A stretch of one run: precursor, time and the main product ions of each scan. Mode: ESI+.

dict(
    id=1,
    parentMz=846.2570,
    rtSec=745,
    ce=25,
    ms2=[(86.0973, 3), (94.0695, 3), (94.0760, 8), (125.0002, 2), (184.0735, 100), (299.0624, 2), (355.0706, 2), (661.6101, 8)]
)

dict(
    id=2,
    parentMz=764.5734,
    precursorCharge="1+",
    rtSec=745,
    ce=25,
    ms2=[(102.1283, 100), (174.0058, 2), (184.0729, 3)]
)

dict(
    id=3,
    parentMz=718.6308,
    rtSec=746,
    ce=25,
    ms2=[(125.1075, 22), (126.1111, 4), (184.0741, 11), (190.1896, 2), (238.0436, 2), (543.9052, 2), (580.1978, 2), (593.6365, 5), (594.6387, 19), (718.6323, 100)]
)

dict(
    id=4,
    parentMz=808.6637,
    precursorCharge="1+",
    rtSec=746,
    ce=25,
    ms2=[(184.0736, 2), (202.1703, 2), (264.2691, 1), (265.2730, 1), (808.6641, 100)]
)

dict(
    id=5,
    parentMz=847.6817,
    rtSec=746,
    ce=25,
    ms2=[(86.0971, 2), (125.0001, 1), (184.0734, 29), (185.0768, 4), (191.9296, 1), (199.8954, 1), (299.0637, 1), (415.0462, 1), (662.6182, 1), (847.6829, 100)]
)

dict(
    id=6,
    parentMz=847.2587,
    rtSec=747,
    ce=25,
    ms2=[(86.0973, 3), (124.9999, 3), (167.0557, 2), (184.0734, 100), (185.0776, 10), (242.0971, 2), (246.8491, 2), (411.8182, 3), (496.5331, 3), (662.6146, 9)]
)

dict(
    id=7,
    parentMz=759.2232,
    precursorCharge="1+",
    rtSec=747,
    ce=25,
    ms2=[(167.0556, 36), (184.0728, 48), (225.0433, 17), (239.0953, 48), (285.0116, 18), (299.0621, 100), (300.0621, 43), (356.0699, 34), (359.0287, 49), (360.0289, 41), (367.3209, 36), (368.3237, 35), (416.0370, 23), (429.0892, 17)]
)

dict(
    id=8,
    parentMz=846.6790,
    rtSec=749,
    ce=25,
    ms2=[(86.0973, 2), (94.0692, 2), (94.0759, 6), (184.0735, 32), (646.1683, 1), (661.6134, 2), (846.6796, 100)]
)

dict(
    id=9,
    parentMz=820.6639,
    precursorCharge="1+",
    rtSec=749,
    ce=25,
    ms2=[(184.0736, 2), (205.1496, 1), (205.1706, 2), (820.6639, 100)]
)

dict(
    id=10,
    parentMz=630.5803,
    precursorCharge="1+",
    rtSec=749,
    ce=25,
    ms2=[(232.1980, 1), (306.0581, 2), (361.3452, 1), (630.5797, 100)]
)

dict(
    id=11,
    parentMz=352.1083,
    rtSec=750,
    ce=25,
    ms2=[(102.1283, 100), (148.1906, 3), (264.2211, 3), (330.0924, 3)]
)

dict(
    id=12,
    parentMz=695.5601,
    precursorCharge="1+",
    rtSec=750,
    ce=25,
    ms2=[(230.9880, 5), (238.8612, 5), (295.2632, 6), (303.7369, 5), (382.2217, 5), (478.4156, 6), (695.5591, 100)]
)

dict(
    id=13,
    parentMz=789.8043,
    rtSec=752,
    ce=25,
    ms2=[(86.0972, 4), (123.0922, 3), (184.0735, 100), (185.0774, 11), (194.1301, 3), (207.1604, 13), (208.1450, 10), (225.1714, 6), (268.2137, 4), (548.6185, 4), (565.6397, 13), (648.5989, 7), (715.7175, 7), (789.8028, 94)]
)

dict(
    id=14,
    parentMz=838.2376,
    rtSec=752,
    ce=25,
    ms2=[(86.0971, 43), (91.0580, 47), (146.9820, 76), (184.0736, 82), (225.0431, 51), (231.0728, 61), (300.0649, 52), (301.0616, 65), (357.0684, 100), (358.0681, 66), (364.1630, 44), (387.4732, 50), (655.6215, 56), (658.6522, 67)]
)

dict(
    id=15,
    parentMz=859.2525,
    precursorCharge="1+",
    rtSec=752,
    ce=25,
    ms2=[(97.4794, 55), (97.4846, 100), (136.3210, 52), (137.2825, 46), (177.5533, 50), (214.0963, 50), (276.0014, 50), (385.5694, 44)]
)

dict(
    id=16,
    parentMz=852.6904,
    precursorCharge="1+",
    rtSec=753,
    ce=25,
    ms2=[(86.0970, 1), (125.0004, 1), (146.9823, 1), (184.0735, 15), (213.1743, 1), (252.0587, 1), (313.9950, 1), (389.2951, 1), (546.9933, 1), (576.1600, 1), (672.6262, 1), (711.6315, 1), (849.6855, 1), (852.6904, 100)]
)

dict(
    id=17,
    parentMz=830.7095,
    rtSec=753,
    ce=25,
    ms2=[(86.0971, 5), (184.0733, 70), (185.0772, 5), (264.2679, 25), (265.2528, 4), (282.2793, 27), (300.2900, 24), (318.3006, 15), (368.3877, 7), (469.2448, 4), (632.6300, 10), (649.7482, 4), (650.6453, 100), (668.6546, 31)]
)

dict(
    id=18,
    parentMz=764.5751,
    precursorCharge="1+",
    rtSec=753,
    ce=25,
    ms2=[(102.1283, 100), (184.0739, 4), (283.8052, 2), (467.8292, 2), (684.2638, 2)]
)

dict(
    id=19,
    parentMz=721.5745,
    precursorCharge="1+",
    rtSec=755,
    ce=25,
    ms2=[(164.9423, 1), (184.0735, 9), (185.0771, 2), (282.6916, 2), (398.9814, 1), (721.5845, 100)]
)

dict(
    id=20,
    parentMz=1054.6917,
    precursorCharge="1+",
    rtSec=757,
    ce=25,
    ms2=[(996.7318, 100)]
)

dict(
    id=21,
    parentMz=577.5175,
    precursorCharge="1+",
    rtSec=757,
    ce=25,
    ms2=[(145.1039, 1), (329.1017, 1), (387.9335, 1), (577.5172, 100)]
)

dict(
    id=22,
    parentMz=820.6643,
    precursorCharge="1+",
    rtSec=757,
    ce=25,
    ms2=[(184.0737, 9), (191.1176, 1), (520.8387, 1), (820.6640, 100)]
)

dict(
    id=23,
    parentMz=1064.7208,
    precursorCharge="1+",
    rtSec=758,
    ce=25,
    ms2=[(327.0549, 2), (996.7327, 100), (1018.7131, 5)]
)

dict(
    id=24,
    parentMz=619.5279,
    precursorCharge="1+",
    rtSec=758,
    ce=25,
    ms2=[(154.8854, 1), (619.5275, 100)]
)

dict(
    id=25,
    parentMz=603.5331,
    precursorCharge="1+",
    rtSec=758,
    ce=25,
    ms2=[(97.4793, 2), (97.4855, 2), (130.5916, 1), (199.7599, 1), (288.8446, 2), (603.5331, 100)]
)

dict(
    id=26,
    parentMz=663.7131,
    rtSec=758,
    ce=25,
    ms2=[(142.1228, 32), (383.1421, 3), (439.2041, 17), (495.2658, 61), (509.2784, 1), (522.5976, 24), (551.3290, 39), (552.3365, 3), (607.3906, 19), (619.6149, 2), (663.7133, 100)]
)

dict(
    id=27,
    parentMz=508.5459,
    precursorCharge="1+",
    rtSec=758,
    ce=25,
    ms2=[(183.0617, 2), (187.0322, 1), (346.8779, 2), (508.5453, 100)]
)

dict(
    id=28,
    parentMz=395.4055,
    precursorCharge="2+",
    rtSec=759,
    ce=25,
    ms2=[(87.7874, 3), (97.4828, 6), (100.7999, 3), (161.4176, 3), (185.8994, 3), (229.3902, 3), (249.0579, 3), (337.8495, 6), (386.8919, 100), (387.3922, 29), (395.4058, 85), (418.7993, 3), (580.1373, 10), (732.7449, 4)]
)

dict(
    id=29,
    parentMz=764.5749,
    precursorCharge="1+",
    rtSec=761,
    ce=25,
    ms2=[(102.1282, 100), (184.0735, 4)]
)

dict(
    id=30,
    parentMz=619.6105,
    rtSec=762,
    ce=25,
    ms2=[(619.3187, 1), (619.5276, 100), (619.6033, 4), (619.7391, 1)]
)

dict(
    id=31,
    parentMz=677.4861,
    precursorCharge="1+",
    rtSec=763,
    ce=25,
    ms2=[(80.9486, 100), (619.5276, 13)]
)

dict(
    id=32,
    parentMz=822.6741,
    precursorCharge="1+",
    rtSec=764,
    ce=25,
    ms2=[(86.0970, 4), (184.0735, 100), (822.6771, 6)]
)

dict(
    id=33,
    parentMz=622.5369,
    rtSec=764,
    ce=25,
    ms2=[(100.0762, 3), (187.0350, 2), (257.0477, 2), (259.7226, 2), (622.5369, 100)]
)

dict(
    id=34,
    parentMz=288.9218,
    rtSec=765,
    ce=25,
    ms2=[(90.9773, 100), (97.4784, 5), (97.4850, 9), (107.0571, 3), (130.2919, 2), (162.3592, 3), (220.9347, 37)]
)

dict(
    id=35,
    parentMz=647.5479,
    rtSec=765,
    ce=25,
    ms2=[(147.1170, 21), (161.8612, 5), (189.1637, 12), (291.1148, 17), (329.1664, 4), (347.1771, 52), (385.2296, 16), (403.2389, 9), (423.2096, 5), (441.2920, 100), (479.2706, 4), (591.3958, 27), (647.5452, 33)]
)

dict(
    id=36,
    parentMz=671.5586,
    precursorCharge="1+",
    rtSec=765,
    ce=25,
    ms2=[(138.1774, 1), (143.9693, 1), (339.2900, 2), (361.2737, 1), (367.3232, 2), (383.0937, 1), (420.9518, 1), (502.4989, 1), (508.7577, 1), (580.1815, 3), (580.2609, 2), (671.5572, 100)]
)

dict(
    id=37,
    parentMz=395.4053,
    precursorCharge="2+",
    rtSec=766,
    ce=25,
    ms2=[(80.1471, 2), (97.4841, 14), (123.0915, 2), (337.8511, 6), (358.3627, 3), (386.8921, 89), (387.3940, 24), (392.6130, 2), (395.4055, 100), (522.5966, 4), (534.5299, 2), (715.7200, 4), (732.7433, 6), (755.0566, 2)]
)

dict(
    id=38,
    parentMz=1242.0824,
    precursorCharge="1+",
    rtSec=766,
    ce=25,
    ms2=[(383.0034, 2), (555.5143, 2), (575.8978, 2), (619.5284, 47), (623.2067, 2), (645.4339, 3), (645.5432, 100)]
)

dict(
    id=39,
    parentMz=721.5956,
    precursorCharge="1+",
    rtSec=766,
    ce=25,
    ms2=[(102.1279, 2), (184.0736, 5), (478.3665, 1), (698.4007, 1), (721.5948, 100)]
)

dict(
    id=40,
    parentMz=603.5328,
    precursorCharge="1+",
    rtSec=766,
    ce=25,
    ms2=[(95.0857, 3), (97.4828, 9), (118.3670, 3), (196.2373, 3), (603.5331, 100)]
)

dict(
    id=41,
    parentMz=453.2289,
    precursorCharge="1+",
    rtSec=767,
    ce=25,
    ms2=[(77.6389, 3), (89.5498, 4), (97.4829, 4), (102.1283, 100), (109.7855, 3), (138.4057, 3), (170.0505, 3), (233.6481, 3), (247.6884, 3)]
)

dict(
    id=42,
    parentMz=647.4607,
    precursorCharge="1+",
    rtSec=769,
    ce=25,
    ms2=[(126.1028, 3), (134.9242, 1), (147.1168, 2), (150.1525, 1), (171.8088, 1), (189.1645, 2), (291.1149, 1), (347.1759, 6), (385.2283, 1), (403.2419, 2), (441.2927, 12), (549.2376, 1), (591.3970, 2), (647.4551, 100)]
)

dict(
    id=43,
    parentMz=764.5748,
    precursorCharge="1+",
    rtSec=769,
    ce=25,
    ms2=[(102.1283, 100), (184.0733, 2), (409.8458, 2)]
)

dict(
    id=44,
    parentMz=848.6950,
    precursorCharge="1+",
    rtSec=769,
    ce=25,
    ms2=[(86.0974, 3), (125.0003, 1), (184.0736, 45), (215.1283, 1), (311.3023, 1), (325.0727, 1), (663.6290, 3), (848.6954, 100)]
)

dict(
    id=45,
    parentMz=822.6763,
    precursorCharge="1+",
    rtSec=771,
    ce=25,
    ms2=[(86.0973, 5), (184.0735, 100), (822.6799, 71)]
)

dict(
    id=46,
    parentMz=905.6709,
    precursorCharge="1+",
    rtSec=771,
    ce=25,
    ms2=[(86.0054, 5), (86.0971, 27), (90.0768, 5), (93.0752, 6), (146.9818, 20), (184.0730, 10), (614.6228, 6), (654.6165, 94), (778.4793, 5), (778.6089, 100), (813.5253, 5), (815.6810, 5), (837.6827, 87), (857.8073, 6)]
)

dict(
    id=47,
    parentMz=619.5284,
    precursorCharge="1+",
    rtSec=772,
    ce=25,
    ms2=[(85.1018, 14), (160.0089, 5), (230.9064, 5), (334.3724, 5), (619.5244, 100)]
)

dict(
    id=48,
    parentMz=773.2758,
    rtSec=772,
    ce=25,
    ms2=[(167.0555, 29), (184.0736, 100), (221.0856, 20), (225.0433, 47), (226.0432, 30), (239.0949, 90), (240.0952, 34), (295.1041, 25), (296.1046, 17), (299.0605, 52), (300.0615, 24), (370.1208, 16), (632.6331, 15), (675.7031, 14)]
)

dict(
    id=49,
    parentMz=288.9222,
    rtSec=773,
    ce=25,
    ms2=[(75.6519, 3), (90.9773, 100), (97.4785, 5), (97.4852, 11), (190.8022, 3), (218.3410, 3), (220.9343, 49)]
)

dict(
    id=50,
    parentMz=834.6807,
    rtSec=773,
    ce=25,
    ms2=[(91.0581, 2), (167.0560, 4), (184.0738, 4), (239.0940, 2), (299.0615, 6), (300.0631, 2), (301.0597, 1), (355.0716, 5), (356.0727, 3), (357.0704, 4), (359.0291, 1), (685.0951, 1), (747.4965, 2), (834.6795, 100)]
)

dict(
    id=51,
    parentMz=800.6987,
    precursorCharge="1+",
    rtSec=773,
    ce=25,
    ms2=[(95.0862, 3), (184.0734, 37), (266.2845, 10), (284.2946, 21), (302.3055, 7), (354.3737, 9), (602.6227, 6), (620.5345, 4), (620.6348, 100), (638.6458, 18)]
)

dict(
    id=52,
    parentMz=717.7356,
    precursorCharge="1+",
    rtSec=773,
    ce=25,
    ms2=[(125.1076, 100), (139.9932, 7), (168.0240, 16), (196.0554, 32), (207.9671, 3), (295.9078, 4), (388.0660, 4), (429.6620, 4), (522.5994, 8), (548.6100, 9), (565.6366, 6), (593.6346, 99), (662.6874, 5), (674.6912, 12)]
)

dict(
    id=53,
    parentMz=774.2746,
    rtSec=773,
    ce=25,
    ms2=[(149.0452, 3), (167.0559, 3), (184.0735, 100), (225.0430, 8), (239.0952, 20), (240.0963, 5), (241.0930, 7), (277.8416, 3), (295.1044, 4), (299.0623, 4), (580.1597, 6), (580.2504, 6), (621.5726, 3), (755.5142, 3)]
)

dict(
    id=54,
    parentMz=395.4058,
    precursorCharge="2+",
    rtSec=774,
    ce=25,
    ms2=[(75.0923, 2), (97.4801, 7), (123.0927, 2), (337.8492, 10), (338.3501, 2), (386.8921, 96), (387.3447, 2), (387.3934, 30), (395.4052, 100), (522.6009, 4), (732.7425, 6)]
)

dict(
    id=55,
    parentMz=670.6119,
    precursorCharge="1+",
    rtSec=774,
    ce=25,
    ms2=[(670.3768, 1), (670.6112, 100), (670.8013, 1), (670.8464, 1)]
)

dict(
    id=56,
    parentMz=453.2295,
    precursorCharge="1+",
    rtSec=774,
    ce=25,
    ms2=[(102.1283, 100), (134.0936, 3), (147.1911, 3), (213.9139, 3), (377.8032, 3)]
)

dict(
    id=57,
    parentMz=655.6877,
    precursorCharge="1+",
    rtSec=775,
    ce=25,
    ms2=[(91.0551, 8), (275.0992, 5), (296.3314, 35), (360.3643, 33), (386.3783, 100), (465.2470, 5), (501.2025, 5)]
)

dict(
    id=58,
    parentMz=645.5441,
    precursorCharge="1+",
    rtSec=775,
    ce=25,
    ms2=[(162.0577, 10), (265.2525, 11), (443.5407, 9), (645.5361, 100)]
)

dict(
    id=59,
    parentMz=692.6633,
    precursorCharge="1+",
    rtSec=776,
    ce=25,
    ms2=[(184.0734, 5), (252.2687, 12), (262.2537, 7), (263.2365, 8), (264.2687, 100), (280.2630, 44), (282.2787, 13), (291.2678, 4), (298.2740, 6), (308.2953, 10), (454.4269, 5), (612.6077, 7), (630.6195, 26), (674.6406, 5)]
)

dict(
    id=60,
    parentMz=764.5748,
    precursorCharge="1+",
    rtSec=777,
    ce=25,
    ms2=[(102.1283, 100), (184.0737, 3), (496.0300, 2), (630.0939, 2)]
)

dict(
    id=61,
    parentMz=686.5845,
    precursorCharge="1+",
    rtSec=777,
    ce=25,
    ms2=[(91.0580, 14), (119.1337, 7), (316.1201, 10), (355.0697, 9), (360.0304, 12), (361.0260, 16), (429.0888, 9), (431.0903, 13), (515.6194, 8), (563.6318, 10), (686.5836, 100)]
)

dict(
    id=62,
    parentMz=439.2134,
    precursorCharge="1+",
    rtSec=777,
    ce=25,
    ms2=[(88.1127, 37), (102.1283, 100), (147.1693, 6), (150.8645, 7)]
)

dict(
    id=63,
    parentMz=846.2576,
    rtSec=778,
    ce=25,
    ms2=[(86.0972, 5), (91.0579, 4), (167.0558, 5), (184.0735, 100), (185.0776, 13), (239.0949, 10), (253.1094, 3), (285.0099, 4), (299.0615, 7), (313.0760, 3), (355.0699, 10), (369.0842, 7), (661.6085, 5), (670.6054, 3)]
)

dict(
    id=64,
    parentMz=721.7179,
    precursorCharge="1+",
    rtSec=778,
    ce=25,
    ms2=[(78.0656, 24), (184.0733, 100), (214.0100, 23), (264.2685, 88), (580.2241, 29), (721.7076, 36)]
)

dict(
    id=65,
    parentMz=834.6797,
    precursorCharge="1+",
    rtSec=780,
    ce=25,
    ms2=[(834.3521, 1), (834.4191, 1), (834.6800, 100), (835.0115, 1)]
)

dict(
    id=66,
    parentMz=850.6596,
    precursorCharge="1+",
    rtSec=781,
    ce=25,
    ms2=[(120.9664, 9), (145.9981, 1), (164.0085, 22), (184.0738, 6), (190.2334, 1), (482.2625, 1), (555.4047, 1), (687.6330, 6), (709.6114, 11), (807.5861, 5), (850.6523, 100)]
)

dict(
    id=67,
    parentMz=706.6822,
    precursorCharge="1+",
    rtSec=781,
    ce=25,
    ms2=[(156.0918, 14), (184.0735, 100), (196.1090, 15), (379.3707, 17), (422.3312, 20), (426.9724, 16)]
)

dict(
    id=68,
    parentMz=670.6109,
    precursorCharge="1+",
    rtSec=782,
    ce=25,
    ms2=[(167.6567, 2), (670.6113, 100)]
)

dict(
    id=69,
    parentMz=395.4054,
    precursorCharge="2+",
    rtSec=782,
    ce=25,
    ms2=[(97.4798, 9), (97.4866, 4), (123.0919, 2), (337.8496, 12), (338.3514, 3), (358.3626, 2), (386.8922, 100), (387.3940, 25), (395.4056, 95), (522.5971, 6), (732.7410, 5)]
)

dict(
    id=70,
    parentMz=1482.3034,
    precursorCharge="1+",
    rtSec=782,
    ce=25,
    ms2=[(834.6801, 100)]
)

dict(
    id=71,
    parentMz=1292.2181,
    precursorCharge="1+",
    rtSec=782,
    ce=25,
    ms2=[(644.4865, 3), (644.5955, 64), (670.6110, 100)]
)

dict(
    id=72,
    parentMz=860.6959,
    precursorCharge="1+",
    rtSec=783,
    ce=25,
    ms2=[(124.8862, 1), (137.9786, 1), (184.0736, 10), (186.2242, 1), (508.7904, 1), (781.1190, 2), (860.6901, 100)]
)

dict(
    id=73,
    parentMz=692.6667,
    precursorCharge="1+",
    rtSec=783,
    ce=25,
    ms2=[(111.8430, 9), (154.8829, 10), (184.0738, 25), (233.8205, 12), (264.2693, 100), (612.6021, 13), (630.6158, 17)]
)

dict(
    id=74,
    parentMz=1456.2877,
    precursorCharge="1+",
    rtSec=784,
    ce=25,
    ms2=[(834.6797, 85), (835.6830, 100)]
)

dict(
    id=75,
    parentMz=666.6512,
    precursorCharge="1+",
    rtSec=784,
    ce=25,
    ms2=[(113.8836, 4), (116.0707, 4), (144.1018, 10), (187.8027, 4), (236.2373, 15), (252.2693, 9), (264.2683, 100), (270.7592, 4), (282.2774, 16), (491.0375, 3), (551.5004, 7), (580.8569, 4), (586.5913, 8), (604.6051, 35)]
)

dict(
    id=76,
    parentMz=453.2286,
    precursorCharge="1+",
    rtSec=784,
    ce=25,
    ms2=[(98.9137, 5), (102.1283, 100), (127.9974, 5), (389.7819, 4)]
)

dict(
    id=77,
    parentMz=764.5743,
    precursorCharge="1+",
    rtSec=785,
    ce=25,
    ms2=[(102.1283, 100), (184.0726, 2)]
)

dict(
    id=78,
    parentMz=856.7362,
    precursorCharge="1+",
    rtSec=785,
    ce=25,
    ms2=[(104.9925, 6), (184.0734, 15), (252.2687, 6), (264.2686, 100), (282.2787, 13), (395.1280, 3), (614.6218, 9), (616.6385, 3), (632.6331, 28), (794.6868, 24)]
)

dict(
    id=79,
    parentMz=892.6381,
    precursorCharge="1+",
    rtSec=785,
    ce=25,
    ms2=[(86.0970, 2), (146.9819, 8), (184.0736, 3), (687.6279, 2), (709.6068, 5), (833.5988, 4), (834.6797, 100)]
)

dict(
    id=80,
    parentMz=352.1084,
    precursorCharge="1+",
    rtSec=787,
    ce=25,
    ms2=[(77.8804, 3), (102.1283, 100), (347.7724, 3)]
)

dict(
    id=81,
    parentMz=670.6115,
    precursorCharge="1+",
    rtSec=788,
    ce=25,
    ms2=[(670.3743, 1), (670.4221, 1), (670.6113, 100), (670.8493, 1)]
)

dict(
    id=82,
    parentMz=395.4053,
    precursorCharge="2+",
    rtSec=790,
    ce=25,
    ms2=[(97.4827, 9), (123.0920, 3), (251.1857, 2), (337.8494, 8), (358.3625, 3), (372.8766, 2), (386.8919, 91), (387.3936, 27), (395.4055, 100), (522.5956, 4), (718.7667, 2), (732.7416, 5)]
)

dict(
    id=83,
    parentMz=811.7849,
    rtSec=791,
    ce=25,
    ms2=[(104.0242, 2), (108.9969, 3), (129.0442, 2), (184.0750, 5), (269.2676, 2), (320.3506, 2), (321.7845, 2), (339.9895, 3), (433.8889, 3), (468.5000, 2), (558.4941, 3), (575.0729, 3), (693.3706, 2), (811.7863, 100)]
)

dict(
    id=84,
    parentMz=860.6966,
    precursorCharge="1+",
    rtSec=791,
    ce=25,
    ms2=[(154.0893, 2), (184.0738, 10), (212.2319, 2), (340.9029, 3), (347.7208, 2), (511.3805, 2), (580.2413, 3), (580.3195, 4), (580.3949, 4), (860.6940, 100)]
)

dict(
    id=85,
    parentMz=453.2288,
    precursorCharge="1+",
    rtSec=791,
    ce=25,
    ms2=[(97.4806, 15), (102.1282, 100), (107.2915, 3), (202.2973, 3), (230.1779, 4)]
)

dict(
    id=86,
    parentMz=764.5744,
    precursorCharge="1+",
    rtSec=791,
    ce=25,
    ms2=[(102.1283, 100)]
)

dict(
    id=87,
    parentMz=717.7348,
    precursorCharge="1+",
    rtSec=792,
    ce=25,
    ms2=[(84.0816, 5), (125.1076, 83), (154.9798, 3), (187.2070, 3), (190.8766, 3), (265.0959, 4), (382.1741, 4), (407.8646, 4), (522.5922, 6), (593.6349, 100), (674.6880, 15), (717.7307, 13)]
)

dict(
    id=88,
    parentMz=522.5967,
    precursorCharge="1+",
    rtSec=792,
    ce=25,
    ms2=[(89.2831, 3), (97.4821, 10), (110.5428, 3), (114.7463, 3), (150.4401, 3), (162.3220, 3), (288.6133, 3), (315.2136, 3), (522.6015, 100)]
)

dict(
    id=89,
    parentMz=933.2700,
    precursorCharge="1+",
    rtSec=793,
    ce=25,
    ms2=[(125.1512, 79), (148.9209, 72), (287.1534, 82), (318.2222, 77), (389.9193, 95), (580.1634, 100), (896.3077, 92)]
)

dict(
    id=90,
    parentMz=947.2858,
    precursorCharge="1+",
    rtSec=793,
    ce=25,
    ms2=[(102.9481, 36), (119.8773, 34), (149.1640, 37), (184.0738, 100), (358.3894, 42), (485.1758, 39), (556.3096, 47)]
)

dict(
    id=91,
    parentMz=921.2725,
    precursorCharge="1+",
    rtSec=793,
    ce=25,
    ms2=[(76.9351, 8), (184.0736, 100), (282.0207, 8), (299.8897, 8), (355.0689, 10), (378.3959, 10), (605.4095, 9)]
)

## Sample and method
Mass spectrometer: Thermo Q Exactive Orbitrap
Run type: pooled QC
Method: positive ion mode
Run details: chromatography: Reversed phase; ACQUITY UPLC CSH C18 (150 x 2.1mm,1.7um); material: Renal cancer cells (RCC4); sample source: Renal cancer cells (RCC4) Factor Value[Ion
Project: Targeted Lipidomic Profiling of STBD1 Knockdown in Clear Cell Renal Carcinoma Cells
